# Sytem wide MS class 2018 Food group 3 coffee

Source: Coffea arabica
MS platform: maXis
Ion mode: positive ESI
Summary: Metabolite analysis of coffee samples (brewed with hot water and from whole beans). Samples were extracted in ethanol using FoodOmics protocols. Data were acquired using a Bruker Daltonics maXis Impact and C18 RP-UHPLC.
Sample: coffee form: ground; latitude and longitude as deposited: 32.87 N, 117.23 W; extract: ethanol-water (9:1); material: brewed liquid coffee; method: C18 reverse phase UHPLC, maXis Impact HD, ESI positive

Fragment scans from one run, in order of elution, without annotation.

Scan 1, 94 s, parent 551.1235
mz,intensity
135.0447,51
145.0296,40
163.0390,999
164.0427,107
195.0875,365
197.1286,178
267.0411,31
405.0714,42
429.0735,32

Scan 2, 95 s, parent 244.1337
mz,intensity
131.0485,33
135.0450,56
149.0625,37
149.1090,78
163.0409,101
186.0906,192
214.0860,999
215.0876,91
229.1112,514
230.1135,75
244.1339,369

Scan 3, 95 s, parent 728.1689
mz,intensity
163.0387,390
197.0427,35
215.0525,89
355.1040,30
359.0774,33
377.0846,999
378.0875,152
379.1005,34

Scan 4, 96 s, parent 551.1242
mz,intensity
135.0464,45
163.0392,999
164.0413,82
195.0869,478
196.0946,37
197.1286,282
267.0375,34
345.0470,35
377.0868,33
405.0647,35

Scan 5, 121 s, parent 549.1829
mz,intensity
138.0660,56
163.0391,248
195.0879,999
196.0905,124

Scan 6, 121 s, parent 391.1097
mz,intensity
135.0449,32
138.0664,135
163.0400,62
195.0879,999
196.0919,100

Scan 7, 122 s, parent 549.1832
mz,intensity
138.0663,50
163.0390,235
195.0878,999
196.0904,114

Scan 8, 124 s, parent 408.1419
mz,intensity
138.0655,84
144.0371,211
153.0414,107
166.0456,237
175.0497,178
194.0804,131
195.0562,95
195.0878,435
196.0891,54
201.0726,53
204.0618,222
210.0768,137
217.0694,554
223.0660,144
232.0716,999
235.0810,97
241.0770,937
251.0453,51
269.0561,120
273.0501,97
287.0670,126
320.1064,295

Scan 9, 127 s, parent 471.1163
mz,intensity
84.9592,153
135.0469,129
138.0637,41
145.0288,82
163.0396,999
164.0430,78
165.0428,39
170.9975,50
185.0145,50
195.0876,625
196.0909,94
231.0147,114
249.0269,68
255.0186,59
267.0373,62
273.0275,160
279.0444,54
297.0515,188
315.0602,265
341.0581,53
411.0612,115
429.0725,203

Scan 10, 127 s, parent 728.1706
mz,intensity
163.0387,260
195.0869,42
374.0760,54
377.0843,999
378.0879,122

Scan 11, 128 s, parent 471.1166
mz,intensity
84.9610,138
135.0435,163
138.0666,127
145.0317,107
163.0390,999
164.0423,149
195.0874,580
196.0919,103
231.0142,103
249.0269,47
255.0198,92
267.0393,81
273.0305,182
279.0384,76
297.0504,122
315.0597,208
369.0439,51
387.0616,51
393.0522,49
411.0638,154
429.0741,184
469.1660,59

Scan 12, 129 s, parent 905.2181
mz,intensity
163.0386,999
164.0422,116
195.0874,636
196.0883,68
283.0584,109
301.0732,40
325.0699,70
374.0756,589
375.0783,72
393.0493,40
411.0588,70
429.0695,79
517.1330,137
551.1266,552
551.6223,281
552.1304,126
552.6264,41
567.1011,71
585.1122,225
586.1146,48
747.1416,255
748.1453,99

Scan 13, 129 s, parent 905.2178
mz,intensity
163.0389,999
164.0426,134
195.0872,537
196.0932,74
233.0425,45
283.0612,120
301.0750,49
343.0839,50
374.0761,427
375.0768,65
411.0568,57
429.0694,45
517.1315,77
551.1264,319
551.6234,150
552.1345,84
555.0781,55
567.1009,40
585.1140,192
747.1429,203
748.1514,74
749.1474,44

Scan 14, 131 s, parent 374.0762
mz,intensity
89.0403,56
117.0337,95
124.9914,70
135.0448,442
145.0275,229
146.0321,58
163.0386,999
164.0387,114
195.0886,135
218.9901,50
237.0071,106
249.0255,93
255.0164,83
273.0283,164
333.0306,50

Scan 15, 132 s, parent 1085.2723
mz,intensity
163.0392,163
377.0848,999
378.0865,171
731.1800,33
747.1462,55

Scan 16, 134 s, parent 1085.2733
mz,intensity
163.0393,154
377.0847,999
378.0893,194
747.1447,54

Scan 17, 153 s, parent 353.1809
mz,intensity
89.0386,73
135.0448,171
145.0294,123
163.0384,999
195.0914,82
197.1297,103
351.1656,60

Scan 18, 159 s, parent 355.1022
mz,intensity
135.0452,122
145.0273,141
163.0394,999
164.0408,82

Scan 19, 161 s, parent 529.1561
mz,intensity
135.0440,131
136.0645,54
138.0653,40
145.0287,44
163.0390,999
164.0424,104
195.0877,793
196.0892,48
297.0952,64
527.1458,55

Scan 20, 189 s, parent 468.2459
mz,intensity
84.0458,39
110.0715,47
115.0876,129
117.0332,76
135.0431,136
145.0290,82
163.0395,999
164.0405,111
181.0954,36
193.0498,55
195.0851,41
197.1297,93
209.0931,83
465.1651,30
466.1807,89

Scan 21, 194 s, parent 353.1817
mz,intensity
141.1008,116
153.0677,95
163.0389,233
163.1242,99
179.1169,173
181.1709,95
191.1174,224
193.0976,152
197.1310,75
205.0933,96
207.1127,999
208.1143,106
219.1123,401
247.1085,335
264.1377,139
282.1463,86
294.1436,131
308.1583,74
336.1569,650
337.1479,94
351.1572,80
353.1799,260

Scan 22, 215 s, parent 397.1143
mz,intensity
117.0315,57
123.0432,36
135.0448,136
145.0284,130
163.0386,999
164.0425,61
165.0548,36
190.0905,45
195.0856,40
199.0564,32
216.0987,35
217.0965,35
258.0894,36
270.1162,37
282.1180,41
298.1075,33
379.1295,33
394.1635,53
394.2111,38
395.1304,51
395.1748,57

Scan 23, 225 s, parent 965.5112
mz,intensity
145.0495,46
163.0594,38
229.1228,43
239.1790,67
257.1535,39
285.1852,999
286.1886,209
303.1956,371
304.1989,86

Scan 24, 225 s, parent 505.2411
mz,intensity
122.0648,36
137.0233,119
137.0597,72
138.0915,38
161.0575,38
163.0395,72
177.0539,39
181.1010,40
214.1079,35
239.1111,39
270.1056,38
283.0995,41
293.0992,43
311.0913,52
314.1051,41
315.1189,37
344.0941,34
502.2047,42
503.1460,68
503.1942,62
503.2310,84
505.2410,999

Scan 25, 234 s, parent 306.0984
mz,intensity
145.0644,43
148.0776,64
149.0805,36
150.0891,37
160.0797,89
162.0570,53
174.0621,50
188.0700,148
190.0823,42
191.0593,36
204.0610,56
216.0661,36
217.0895,41
232.0599,39
232.1333,138
233.0685,999
234.0737,168
258.1117,36
260.0914,52
304.1162,38
304.1534,37
306.1020,82

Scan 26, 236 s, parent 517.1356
mz,intensity
120.0820,136
130.0506,57
135.0429,139
140.1434,60
145.0281,114
161.0607,64
163.0388,999
164.0436,159
165.0991,58
177.0555,99
184.1054,59
189.0550,64
195.0898,107
213.0553,74
233.1243,74
257.0861,55
261.1244,66
276.1306,59
281.0430,85
282.1143,57
514.2143,110
515.2205,159

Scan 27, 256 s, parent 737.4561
mz,intensity
98.0966,574
163.0400,134
211.1806,444
239.1750,399
240.1783,90
244.1323,101
245.1148,69
285.1829,67
338.2443,403
339.2470,93
379.1613,85
395.2664,188
396.2680,113
578.3679,153
606.3575,183
607.3758,59
734.2836,85
734.3400,60
735.2677,71
735.3136,77
735.3719,83
737.4547,999

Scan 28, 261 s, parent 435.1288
mz,intensity
81.0344,206
119.0504,168
147.0440,453
175.0398,943
176.0439,85
187.0773,62
193.0486,544
194.0546,126
201.0556,231
201.0975,84
215.0712,206
229.0963,278
243.0649,999
244.0670,168
257.0936,116
258.1138,58
274.1215,60
302.1118,96
370.1770,292
432.1481,62
432.1847,93
433.2150,135

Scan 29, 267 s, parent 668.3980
mz,intensity
86.0968,225
163.0379,100
199.1804,79
227.1747,39
241.0810,56
284.1250,66
312.1200,355
313.1251,74
397.2083,778
398.2112,150
425.2031,999
426.2082,237
510.2933,68
538.2870,424
539.2897,127
540.2941,32
651.3674,41
666.2366,34

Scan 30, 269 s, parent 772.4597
mz,intensity
120.0811,32
136.0748,46
163.0389,69
193.1327,41
290.1557,32
318.1474,31
319.1425,35
403.2301,95
429.1154,31
431.2315,55
490.2640,46
613.3595,32
641.3637,41
659.3646,59
752.2740,35
769.3083,55
769.4208,37
770.2604,52
770.3135,66
770.3627,70
770.4766,68
772.4630,999

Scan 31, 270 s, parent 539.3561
mz,intensity
86.0973,999
87.0998,56
131.1171,53
155.0824,95
183.0785,88
199.1812,175
227.1756,92
268.1654,288
269.1703,53
296.1614,490
297.1633,102
381.2498,393
382.2514,81
409.2451,439
410.2469,106

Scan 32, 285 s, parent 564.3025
mz,intensity
70.0684,45
110.0707,51
120.0820,80
137.0594,76
147.0473,62
151.1250,181
163.0397,59
196.1384,50
205.0974,52
207.1126,999
208.1149,119
211.1425,71
245.1133,672
246.1164,97
285.1059,40
292.2022,57
342.1317,43
358.1959,230
359.2001,50
449.2366,50
562.2452,93
562.3204,53

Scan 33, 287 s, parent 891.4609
mz,intensity
86.0975,52
120.0814,178
199.1077,208
227.1026,639
228.1049,62
310.1456,45
340.1854,69
362.1713,151
372.1921,242
373.1941,49
389.1763,52
390.1666,310
391.1674,100
407.1936,999
408.1963,231
457.2821,95
485.2748,195
486.2795,70
520.2846,53
582.3278,44
711.3776,70
889.5401,126

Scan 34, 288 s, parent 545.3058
mz,intensity
86.0936,32
120.0836,37
151.1225,226
163.0385,55
166.0878,31
183.1489,40
187.0893,32
191.0699,80
195.0860,39
207.1127,999
208.1162,151
213.0569,32
226.1190,526
227.1220,53
233.1263,55
292.2033,41
320.1966,32
339.2037,212
542.1913,47
542.2518,49
543.1985,42
543.2570,53

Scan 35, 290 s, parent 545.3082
mz,intensity
70.0674,39
86.0959,54
151.1245,254
159.0917,31
163.0407,38
179.1181,37
207.1132,999
208.1187,128
217.1365,40
226.1176,462
227.1220,61
231.1052,33
292.2052,43
309.0877,32
339.2071,154
340.2092,65
383.1619,33
419.1834,31
487.2321,75
542.2153,44
542.2876,35
543.2036,50

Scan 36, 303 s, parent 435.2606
mz,intensity
116.0711,39
151.1232,348
179.1177,81
207.1131,999
208.1163,136
222.1107,54
229.1531,48
292.2019,71
335.1913,146
336.1967,65

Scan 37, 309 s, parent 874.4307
mz,intensity
86.0971,89
120.0800,220
163.0400,57
177.0545,66
213.1624,65
227.1764,59
320.1608,168
326.2457,106
327.2440,103
340.2577,59
344.1606,144
372.1551,101
372.1924,119
390.1674,999
391.1682,264
439.3293,163
440.3365,71
457.2816,77
552.4090,65
871.3643,60
872.2922,84
872.3959,51

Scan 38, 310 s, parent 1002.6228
mz,intensity
120.0837,10
152.1044,10
180.1017,25
293.1867,17
364.2622,23
392.2493,19
475.2954,11
487.2916,15
493.2969,13
541.2097,11
574.3600,14
588.3399,13
592.3755,13
663.4067,23
758.4307,10
871.5457,13
984.6133,16
999.3908,11
999.4434,11
1000.3771,12
1000.4213,15
1002.6236,999

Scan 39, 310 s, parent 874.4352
mz,intensity
86.0965,115
185.1638,115
213.1590,490
227.1763,227
320.1602,575
321.1613,144
326.2447,942
327.2465,193
340.2590,166
390.1669,201
411.3327,225
433.2453,169
439.3279,999
440.3317,263
453.3436,103
454.3507,90
552.4114,499
553.4123,225
871.3074,76
871.3597,112
871.5593,104
872.4291,76

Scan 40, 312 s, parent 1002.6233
mz,intensity
152.1082,11
180.1004,10
388.2171,10
390.2379,26
392.2535,12
475.2920,10
489.3052,28
526.1890,10
572.3467,27
581.3673,10
588.3431,16
590.3499,20
671.4110,26
689.4237,20
690.4333,16
760.4615,56
761.4568,15
873.5432,32
984.6024,9
999.4832,11
1000.4592,14
1002.6242,999

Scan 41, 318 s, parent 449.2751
mz,intensity
120.0793,57
151.0804,46
153.0994,46
165.1382,162
193.1336,84
221.1270,591
222.1333,116
266.1845,82
306.2172,61
449.2729,999

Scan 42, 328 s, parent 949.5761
mz,intensity
263.1764,157
320.1547,46
406.2753,79
519.3533,106
630.4252,86
631.4233,43
633.4476,39
946.5073,44
947.4818,151
949.5775,999

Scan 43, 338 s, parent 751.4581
mz,intensity
120.0857,52
229.1548,73
376.1830,47
473.2787,40
479.2943,43
638.3820,84
639.3759,60
747.4579,55
748.3691,62
748.4647,191
749.3585,50
751.4559,999

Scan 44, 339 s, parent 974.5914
mz,intensity
972.3981,37
974.5928,999

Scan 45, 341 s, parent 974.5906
mz,intensity
136.0781,30
617.3079,22
972.5065,42
974.5892,999

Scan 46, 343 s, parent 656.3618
mz,intensity
70.0667,65
217.1334,47
229.1546,999
230.1573,136
281.1505,468
282.1524,78
428.2156,42

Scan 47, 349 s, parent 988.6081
mz,intensity
163.0388,38
553.3615,42
988.6076,999

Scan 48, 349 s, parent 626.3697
mz,intensity
478.9887,40
540.0078,38
541.0088,104
559.0258,40
622.0259,66
623.0317,999
624.0329,271

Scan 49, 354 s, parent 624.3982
mz,intensity
477.9899,38
540.0059,110
558.0167,34
622.0291,999

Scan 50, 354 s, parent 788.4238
mz,intensity
120.0842,47
717.3780,82
786.3760,51
788.4173,999

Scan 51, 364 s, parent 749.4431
mz,intensity
235.1466,6
437.2758,5
523.2739,27
524.2747,5
590.3517,14
591.3546,14
592.3374,6
618.3486,14
619.3474,5
636.3586,139
637.3577,59
638.3672,12
705.4187,20
706.4221,9
721.3807,9
731.4297,8
749.4425,999

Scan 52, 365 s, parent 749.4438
mz,intensity
523.2776,42
636.3588,139
637.3623,70
638.3631,27
747.3147,24
747.4346,27
749.4424,999

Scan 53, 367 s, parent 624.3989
mz,intensity
477.9879,45
540.0054,118
558.0163,42
622.0288,999

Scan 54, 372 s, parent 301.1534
mz,intensity
130.0656,87
243.1471,137
245.0923,121
255.1455,70
301.1553,999

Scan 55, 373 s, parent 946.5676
mz,intensity
393.2512,45
832.4814,74
833.4875,55
946.5662,999

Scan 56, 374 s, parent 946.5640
mz,intensity
310.2115,191
352.2226,145
393.2586,237
633.4011,99
634.4015,67
832.4617,127
833.4868,94
946.5622,999

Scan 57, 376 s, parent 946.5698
mz,intensity
437.1935,83
832.5022,50
833.4825,59
946.5667,999

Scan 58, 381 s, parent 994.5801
mz,intensity
227.1755,71
295.1645,91
313.1722,110
381.2186,53
384.2584,64
394.2317,202
395.2402,84
396.2498,62
399.2234,76
412.2452,521
413.2433,55
483.2833,999
484.2841,336
512.3085,299
583.3397,79
584.3454,153
596.3671,600
597.3661,204
709.4486,250
710.4587,57
991.5892,129
992.5807,57

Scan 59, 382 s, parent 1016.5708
mz,intensity
293.1502,98
406.2303,92
505.2998,53
687.4020,55
776.4541,58
889.5417,48
1016.5660,999

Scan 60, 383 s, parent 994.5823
mz,intensity
72.0817,53
185.1331,51
199.1880,55
295.1580,45
313.1776,102
394.2347,203
395.2366,41
399.2238,86
412.2457,502
413.2497,102
414.2514,43
483.2826,999
484.2865,245
485.2890,75
512.3082,233
513.3172,67
583.3434,138
584.3530,57
596.3697,419
597.3715,117
709.4550,187
710.4571,77

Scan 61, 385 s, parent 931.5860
mz,intensity
929.5604,42
931.5854,999

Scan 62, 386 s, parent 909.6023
mz,intensity
154.1227,119
182.1171,596
272.1609,113
295.2020,999
296.2038,183
311.2336,107
366.2736,131
371.2311,97
394.2692,713
395.2753,184
477.3078,875
478.3080,197
495.3174,527
496.3209,137
576.3763,938
577.3813,359
594.3872,354
595.3944,178
665.4226,655
666.4249,321
778.5161,147
779.5136,161

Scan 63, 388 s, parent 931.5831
mz,intensity
818.5098,41
931.5848,999
